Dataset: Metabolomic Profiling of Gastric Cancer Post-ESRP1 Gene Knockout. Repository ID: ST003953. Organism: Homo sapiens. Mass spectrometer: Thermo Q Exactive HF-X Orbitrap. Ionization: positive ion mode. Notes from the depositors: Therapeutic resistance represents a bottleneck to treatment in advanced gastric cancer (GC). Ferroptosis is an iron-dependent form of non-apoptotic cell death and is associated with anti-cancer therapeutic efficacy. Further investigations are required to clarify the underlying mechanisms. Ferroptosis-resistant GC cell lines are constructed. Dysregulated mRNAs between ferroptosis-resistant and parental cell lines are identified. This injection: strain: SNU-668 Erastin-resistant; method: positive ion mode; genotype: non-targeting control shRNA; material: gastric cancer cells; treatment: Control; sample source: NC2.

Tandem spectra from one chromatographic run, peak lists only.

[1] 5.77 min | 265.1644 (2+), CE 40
68.9826   42
73.0289   99
86.9932   50
89.0602   110
110.0089   41
128.0193   49
133.0858   51
154.9674   63
172.9779   118
182.9141   45
182.9612   55
190.9881   131
199.9260   90
200.9232   272
200.9728   406
201.9742   105
218.9832   999
219.9845   257
223.9385   128
223.9895   59
242.0032   153
242.9646   127

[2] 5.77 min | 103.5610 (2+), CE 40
58.0656   28
60.0812   22
61.0846   21
62.0243   379
62.5247   51
63.0228   49
71.0296   999
71.5302   201
72.0282   169
73.5318   21
80.0353   71
80.5356   27
82.0142   299
82.5368   46
83.0149   49
84.0115   35
100.0246   353
101.0255   52
102.0220   33
118.0346   44

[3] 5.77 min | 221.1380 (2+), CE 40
58.0418   235
68.9826   101
73.0289   845
76.9642   109
77.9652   132
78.9614   579
80.0545   265
89.0598   999
101.9767   152
110.0082   109
118.9905   113
119.9870   315
128.0187   275
133.0858   393
137.9971   170
139.0184   263
157.0304   272
180.0432   119
180.9179   103
192.9867   182
198.9259   619
202.9712   336

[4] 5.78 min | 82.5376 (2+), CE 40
55.0548   135
62.0243   546
62.5250   95
63.0230   76
71.0296   999
71.5302   185
72.0283   139
80.0348   36
82.5371   23
100.0246   125

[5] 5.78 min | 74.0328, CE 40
56.0498   25
62.0243   366
62.5250   51
63.0234   48
71.0296   999
71.5303   185
72.0282   151

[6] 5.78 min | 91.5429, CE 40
55.9197   161
62.0243   287
65.0392   407
71.0299   581
73.0475   578
82.0142   999

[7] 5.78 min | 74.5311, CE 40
56.0502   127
58.0291   67
62.2516   53
62.5251   413
63.0228   311
65.8837   55
71.0297   160
71.5303   999
72.0283   967
72.5302   86

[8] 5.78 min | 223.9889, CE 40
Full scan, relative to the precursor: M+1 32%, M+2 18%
68.9827   49
93.0701   58
98.9782   103
116.9882   127
126.9728   49
128.0191   41
134.9983   93
144.9830   95
154.9677   39
162.9930   119
165.0550   39
172.0817   38
172.9781   139
173.9797   40
190.9885   299
191.9888   67
200.0764   77
200.9242   107
200.9732   334
201.9746   50
218.9831   999
219.9841   245

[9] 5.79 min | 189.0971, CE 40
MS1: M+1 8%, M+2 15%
68.9826   475
69.9834   61
86.9930   999
87.9940   122
105.0034   890
106.0044   111
123.0136   65
123.9908   29
129.0398   33
147.0500   361
148.0515   69
165.0608   65

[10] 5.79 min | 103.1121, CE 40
60.0815   23
61.0849   33
62.0243   400
71.0296   999
72.0283   26
80.0349   67
82.0142   339
83.0153   48
100.0246   342
101.0259   46

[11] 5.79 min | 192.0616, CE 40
68.9826   262
69.9835   36
70.9800   55
82.0140   197
86.9933   147
88.9908   93
100.0248   107
105.0037   48
107.0006   55
110.0087   362
111.0106   53
128.0191   999
129.0208   134
129.0399   35
146.0298   44
147.0506   46
151.0363   38
164.9470   25
164.9926   31
170.0675   75
182.9577   93

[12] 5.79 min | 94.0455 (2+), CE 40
53.0190   24
62.0243   676
62.5249   115
63.0230   88
71.0295   999
71.5301   188
72.0282   142
73.5322   24
80.0348   23
82.0141   116
82.5374   31
100.0245   100

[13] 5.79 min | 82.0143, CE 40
55.0548   114
62.0243   532
71.0296   999
80.0348   30
82.0142   140

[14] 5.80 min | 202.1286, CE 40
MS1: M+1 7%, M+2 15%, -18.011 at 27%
58.9982   203
60.9513   99
77.9648   103
78.9615   262
82.0138   86
99.0295   141
100.0246   124
100.9816   99
101.9772   233
117.0397   232
117.9901   86
118.0659   109
118.9917   182
119.0551   170
119.0729   97
119.9877   471
137.9983   170
139.0184   94
140.0548   73
156.0385   999
157.0669   117
192.9864   80

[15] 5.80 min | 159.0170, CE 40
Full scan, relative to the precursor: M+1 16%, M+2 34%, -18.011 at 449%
58.9539   435
58.9983   199
76.9643   684
77.0089   42
82.0141   137
94.9750   132
99.0293   171
99.9801   510
100.0239   178
100.9810   34
117.0397   485
117.9905   999
118.0411   83
118.9917   66
119.0369   37
119.0553   109
135.0502   85
136.0009   322
137.0215   65
137.0674   42
140.0550   44
155.0334   65

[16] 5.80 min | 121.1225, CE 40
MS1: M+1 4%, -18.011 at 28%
65.0391   882
93.0702   999
103.0240   959

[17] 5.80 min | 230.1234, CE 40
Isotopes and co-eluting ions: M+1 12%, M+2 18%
68.9826   545
82.0132   117
86.9932   999
87.9939   95
100.0244   70
105.0034   571
105.0188   74
110.0092   216
128.0192   541
129.0401   118
146.0309   57
147.0101   73
147.0502   781
148.0511   100
164.9924   52
165.0590   109
170.0656   185
183.9587   64
184.9550   60
189.0966   93
190.9894   83
207.9690   53

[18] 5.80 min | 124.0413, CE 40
73.0289   62
82.0145   121
83.0152   554
84.0116   695
98.0994   50
100.0249   197
101.0256   909
102.0221   999
106.0742   47
107.0800   99
119.0183   48
119.0360   151
120.0329   133
124.0403   242

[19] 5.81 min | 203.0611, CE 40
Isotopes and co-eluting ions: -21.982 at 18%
58.9985   112
60.9510   287
78.9616   577
96.9714   74
99.0292   78
100.9761   67
101.9773   554
117.0400   182
118.0402   86
119.9876   999
120.9889   114
137.9980   340
139.0188   171
143.0035   109
157.0385   169
157.0713   64
162.0346   165
164.9903   75
180.0439   124
180.9582   94
191.1247   94
192.9857   178

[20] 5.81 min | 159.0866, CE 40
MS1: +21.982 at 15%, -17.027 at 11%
58.9539   457
58.9983   250
76.9643   730
77.0088   50
82.0142   165
94.9748   153
99.0293   201
99.9802   515
100.0240   197
113.9641   39
117.0396   543
117.9905   999
118.0410   94
118.9922   74
119.0375   42
119.0557   104
135.0500   115
136.0010   337
137.0219   53
137.0671   46
140.0553   61
155.0333   64

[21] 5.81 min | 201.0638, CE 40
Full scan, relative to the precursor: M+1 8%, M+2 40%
58.9539   269
58.9984   143
76.9643   562
94.9747   102
99.0293   111
99.9801   509
100.0246   83
116.9887   96
117.0397   195
117.9904   999
118.9916   150
119.0554   104
136.0007   324
137.0215   194
155.0436   187
156.0384   809
157.0711   81
160.0377   130
162.9936   119
172.9775   102
178.0477   107
190.9887   263

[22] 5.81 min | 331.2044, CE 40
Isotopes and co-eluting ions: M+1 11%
55.0547   39
56.0501   34
58.9955   45
67.0548   60
76.0221   39
81.0703   91
83.0858   38
86.0063   39
87.0267   46
93.0700   49
95.0854   88
97.0110   154
109.1015   37
137.0417   49
210.1850   687
211.1881   72
251.1451   59
268.1726   243
285.2007   38
286.1839   105
314.1769   139
331.2078   999

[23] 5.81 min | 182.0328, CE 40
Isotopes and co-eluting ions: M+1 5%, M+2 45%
56.9426   86
58.9540   234
58.9983   261
82.0142   485
97.9690   86
99.0291   138
99.9802   529
100.0244   568
100.9815   75
105.0337   510
113.9638   337
117.0397   349
117.9906   999
118.0365   89
118.9916   128
119.0551   215
136.0011   307
137.0648   89
140.0553   188
141.0059   119
141.9589   107
142.0710   80

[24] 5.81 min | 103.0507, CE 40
60.0813   42
61.0847   42
62.0243   430
71.0296   999
80.0349   84
82.0141   320
83.0154   36
100.0246   368
101.0264   47
103.0545   31

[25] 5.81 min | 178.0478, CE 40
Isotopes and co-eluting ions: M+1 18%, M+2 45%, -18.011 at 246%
58.9539   301
58.9985   87
65.0113   31
76.9643   999
77.9652   67
94.9749   164
97.0012   90
99.9803   249
115.0116   177
117.0400   76
117.9906   625
118.9914   86
119.0552   66
133.0205   31
136.0009   225
137.0015   92
137.0218   220
138.0235   36
155.0079   32
155.0350   205
160.0377   41
178.0493   35

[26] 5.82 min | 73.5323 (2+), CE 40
55.0551   51
56.0500   26
62.0243   425
62.5250   68
63.0233   51
71.0296   999
71.5303   176
72.0282   129
80.0350   49
82.0142   191
91.0573   25
100.0245   176
101.0256   24
118.0357   22

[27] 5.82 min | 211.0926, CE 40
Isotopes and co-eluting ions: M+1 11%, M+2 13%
59.0497   84
68.9826   517
69.9834   74
82.0141   245
86.9931   685
87.9940   75
100.0242   134
105.0035   419
110.0088   471
111.0095   73
128.0192   999
129.0205   115
129.0399   72
146.0298   57
147.0091   35
147.0500   618
148.0518   57
151.0351   64
165.0609   80
170.0663   133
182.9573   47
192.9415   39

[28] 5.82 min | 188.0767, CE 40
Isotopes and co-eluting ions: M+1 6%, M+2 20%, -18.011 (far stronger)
68.9826   579
82.0140   28
86.9930   999
88.0219   40
90.0175   26
100.0244   45
105.0034   746
110.0088   44
118.0358   27
118.0650   37
122.9945   24
123.0142   52
123.9914   22
128.0188   116
129.0402   49
146.0309   59
146.0603   79
147.0502   413
165.0623   57

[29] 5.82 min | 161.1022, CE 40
58.9983   585
59.9547   115
59.9991   147
60.9510   533
77.0090   104
77.9649   247
78.9615   719
96.9716   140
99.0294   170
101.0262   162
101.9773   548
110.0086   143
117.0396   368
118.9918   168
119.0374   156
119.0559   159
119.9877   999
128.0190   269
133.0354   106
133.0648   181
137.9981   367
157.0705   128

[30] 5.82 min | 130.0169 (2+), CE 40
68.9830   93
69.9835   109
70.9798   183
82.0133   102
84.0446   327
84.0808   201
86.0594   49
86.9934   85
87.9939   141
88.1124   999
88.9902   171
96.0806   54
98.0528   114
100.0241   70
102.0230   68
105.0034   50
106.0046   71
107.0006   118
107.0575   125
110.0089   91
128.0189   123
130.0162   74

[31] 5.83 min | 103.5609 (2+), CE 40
60.0814   45
61.0845   43
62.0243   337
62.5248   57
63.0233   46
71.0295   999
71.5302   194
72.0282   148
73.5324   26
80.0351   67
80.5367   47
82.0141   307
82.5374   55
83.0151   50
84.0114   39
100.0245   339
101.0257   50
102.0221   40
118.0347   45

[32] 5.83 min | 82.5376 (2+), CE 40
55.0548   156
62.0243   553
62.5250   94
63.0230   61
71.0295   999
71.5301   180
72.0282   145
80.0348   33
100.0245   116

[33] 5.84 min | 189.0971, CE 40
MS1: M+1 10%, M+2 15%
68.9826   453
69.9834   59
86.9930   999
87.9939   127
90.0172   32
105.0034   889
106.0045   116
123.0137   69
123.9916   28
129.0201   20
129.0405   32
147.0501   365
148.0511   68
165.0602   62

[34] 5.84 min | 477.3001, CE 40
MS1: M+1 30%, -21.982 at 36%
53.0301   29
53.0365   22
73.0288   6
89.0598   9
477.3024   999

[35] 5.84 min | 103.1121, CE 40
60.0814   57
61.0848   49
62.0243   385
71.0296   999
72.0284   29
80.0352   74
82.0141   321
83.0150   41
100.0246   350
101.0256   44

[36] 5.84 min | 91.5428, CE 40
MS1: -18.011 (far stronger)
65.0389   417
71.0294   630
73.0470   509
80.0365   196
82.0142   999

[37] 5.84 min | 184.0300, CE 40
59.9993   108
60.9511   220
60.9960   102
82.0142   105
83.0150   170
84.0116   143
99.0291   233
100.0258   107
101.0258   276
101.9773   498
102.0220   180
106.0364   121
117.0397   488
118.0407   158
119.0187   126
119.0374   161
119.9876   999
137.9982   276
141.0568   110
143.0038   110
145.0346   197
157.0719   124

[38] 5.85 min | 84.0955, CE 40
53.0029   46
55.0549   23
56.0501   33
56.0582   46
63.0230   364
72.0283   999
81.0333   41

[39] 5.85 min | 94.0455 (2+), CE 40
62.0243   672
62.5249   121
63.0229   85
71.0296   999
71.5302   185
72.0282   150
73.5322   22
80.0348   27
82.0142   121
82.5375   32
100.0245   89

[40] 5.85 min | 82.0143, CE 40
55.0548   155
62.0243   529
71.0295   999
80.0347   33
82.0142   141

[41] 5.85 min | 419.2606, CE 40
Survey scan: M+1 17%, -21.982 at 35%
419.2607   999

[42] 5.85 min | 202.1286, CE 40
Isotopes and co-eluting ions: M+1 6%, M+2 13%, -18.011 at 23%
58.9984   215
60.9511   109
77.9648   88
78.9615   232
82.0142   94
99.0294   141
100.0240   130
101.9772   209
117.0399   258
118.0651   105
118.9917   165
119.0553   176
119.0730   119
119.9876   445
137.9980   140
139.0184   87
140.0549   77
156.0385   999
157.0385   72
157.0674   133
162.0346   72
180.0448   70

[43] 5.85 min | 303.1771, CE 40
98.9779   18
116.9885   29
126.9727   18
144.9829   28
154.9681   33
162.9935   29
172.9777   85
182.9636   24
190.9891   96
191.9891   20
192.9845   15
200.9727   237
201.9754   51
218.9832   544
219.9859   111
237.9712   54
243.0200   21
260.9716   14
261.0303   155
262.0314   36
280.0199   15
303.1766   999

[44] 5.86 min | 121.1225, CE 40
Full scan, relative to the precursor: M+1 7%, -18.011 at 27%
65.0391   349
91.0550   419
93.0700   999
95.0493   297

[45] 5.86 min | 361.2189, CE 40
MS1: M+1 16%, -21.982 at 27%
361.1087   5
361.2188   999
361.4276   7

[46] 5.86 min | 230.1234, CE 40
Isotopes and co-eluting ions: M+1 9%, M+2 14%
68.9825   533
69.9836   51
82.0143   121
86.9930   999
87.9937   113
98.9450   41
100.0246   75
105.0031   564
110.0088   194
128.0193   449
129.0015   55
129.0403   106
147.0093   87
147.0499   849
148.0512   126
164.9919   44
165.0279   42
165.0602   144
170.0659   195
183.9569   79
184.9538   61
189.0996   50

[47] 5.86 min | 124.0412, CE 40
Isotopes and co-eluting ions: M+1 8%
82.0138   108
83.0151   549
84.0116   554
100.0247   243
101.0258   848
102.0219   999
105.9890   44
106.0736   110
107.0796   90
119.0184   49
119.0359   115
120.0326   188
124.0390   314

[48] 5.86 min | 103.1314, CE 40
60.0814   64
61.0845   61
62.0243   374
71.0296   999
80.0349   88
82.0142   349
83.0148   33
100.0246   396
101.0256   51
103.1315   187

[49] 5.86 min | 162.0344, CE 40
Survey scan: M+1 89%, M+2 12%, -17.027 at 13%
58.9990   63
59.9998   80
60.9511   500
60.9958   187
77.0399   96
78.9615   999
79.0555   67
79.9628   79
95.0503   79
96.9717   240
101.9773   319
102.0235   77
102.9794   57
118.0422   67
119.0367   110
119.9876   741
120.9886   132
133.0283   312
135.0440   286
137.9979   240
139.0208   59
157.0312   73

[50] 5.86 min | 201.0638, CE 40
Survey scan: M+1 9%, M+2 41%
58.9539   271
58.9984   159
76.9643   614
94.9749   108
99.0293   110
99.9801   559
100.0241   97
117.0398   196
117.9904   999
118.0654   92
118.9918   127
119.0553   133
136.0008   309
137.0217   219
140.0554   93
141.0060   92
155.0437   184
156.0383   783
157.0706   99
160.0377   139
178.0478   118
190.9881   130

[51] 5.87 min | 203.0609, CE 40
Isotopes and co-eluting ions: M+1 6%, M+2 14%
58.9984   141
60.9511   314
78.9614   660
82.0144   83
96.9720   116
100.0258   104
101.9772   519
117.0399   162
118.0401   107
119.0372   82
119.0559   82
119.9876   999
120.9887   115
121.0445   84
137.9978   337
139.0183   216
143.0028   80
157.0320   168
162.0353   143
180.0466   122
180.9595   76
192.9878   90

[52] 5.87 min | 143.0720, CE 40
58.9979   80
59.9990   153
60.9511   588
60.9960   239
61.9515   53
78.0098   40
79.0058   51
83.0151   82
84.0114   88
101.0262   146
101.9775   448
102.0220   164
102.1280   40
102.9783   44
118.0414   130
119.0368   138
119.9878   999
120.9886   127
122.0574   54
131.0619   82
137.9980   309
138.9992   52

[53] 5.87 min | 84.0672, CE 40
53.0026   62
54.0180   20
55.0548   31
56.0497   44
56.0580   49
63.0231   402
72.0282   999
81.0332   47

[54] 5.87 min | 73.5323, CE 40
55.0547   57
56.0501   28
62.0243   398
62.5250   57
63.0231   47
71.0296   999
71.5303   169
72.0282   122

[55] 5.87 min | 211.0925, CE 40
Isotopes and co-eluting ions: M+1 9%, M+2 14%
59.0494   54
68.9826   451
69.9833   74
82.0143   177
86.9931   636
87.9935   80
100.0249   119
105.0035   407
110.0087   398
111.0095   53
127.9980   48
128.0192   999
129.0198   142
129.0401   57
146.0287   63
147.0502   565
148.0506   65
151.0350   68
165.0609   74
170.0654   114
182.1078   51
182.9570   42

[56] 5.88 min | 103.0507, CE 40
60.0812   69
61.0844   72
62.0243   364
71.0296   999
80.0354   61
82.0142   320
83.0157   33
100.0245   377
101.0261   46

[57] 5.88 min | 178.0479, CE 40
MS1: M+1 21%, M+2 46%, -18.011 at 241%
58.9539   282
58.9983   95
65.0115   64
76.9643   999
77.9648   53
94.9745   207
97.0004   115
99.9799   243
100.9818   34
115.0112   230
117.0397   68
117.9903   611
118.9908   81
119.0546   67
133.0212   32
136.0012   260
137.0014   99
137.0214   245
138.0255   48
155.0349   232
160.0374   38
178.0483   36

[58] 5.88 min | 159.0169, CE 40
58.9539   447
58.9984   222
76.9643   711
77.0088   37
82.0141   148
94.9747   145
99.0293   228
99.9801   526
100.0241   180
117.0397   569
117.9905   999
118.0403   97
118.9913   79
119.0372   37
119.0553   124
135.0501   116
136.0007   336
137.0215   58
137.0659   38
140.0559   47
155.0328   49
157.0711   36

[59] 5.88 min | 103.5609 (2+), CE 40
60.0814   74
61.0847   75
62.0244   391
62.5250   52
62.9486   24
63.0230   40
71.0296   999
71.5304   190
72.0283   147
73.5321   38
80.0352   78
80.5354   43
82.0142   335
82.5375   58
83.0150   53
84.0117   47
100.0245   356
101.0254   49
102.0226   29
118.0356   49

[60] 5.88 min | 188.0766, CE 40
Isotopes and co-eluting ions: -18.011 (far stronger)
68.9826   520
82.0142   25
86.9931   999
88.0217   28
100.0245   44
105.0034   746
110.0089   52
118.0355   24
118.0646   37
122.9940   29
123.0143   57
123.9903   31
128.0190   109
129.0401   47
146.0307   61
146.0604   75
147.0502   394
165.0627   50

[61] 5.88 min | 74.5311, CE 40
51.0170   50
56.0502   198
57.0340   76
58.0294   67
62.0248   58
62.5251   335
63.0231   352
71.0294   72
71.5303   946
72.0282   999

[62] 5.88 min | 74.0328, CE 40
56.0498   44
62.0243   393
62.5253   59
63.0230   51
71.0296   999
71.5303   160
72.0283   165

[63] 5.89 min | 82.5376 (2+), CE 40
55.0548   247
62.0243   534
62.5249   82
63.0229   63
71.0296   999
71.5302   199
72.0282   133
80.0350   31
82.5372   20
100.0245   123
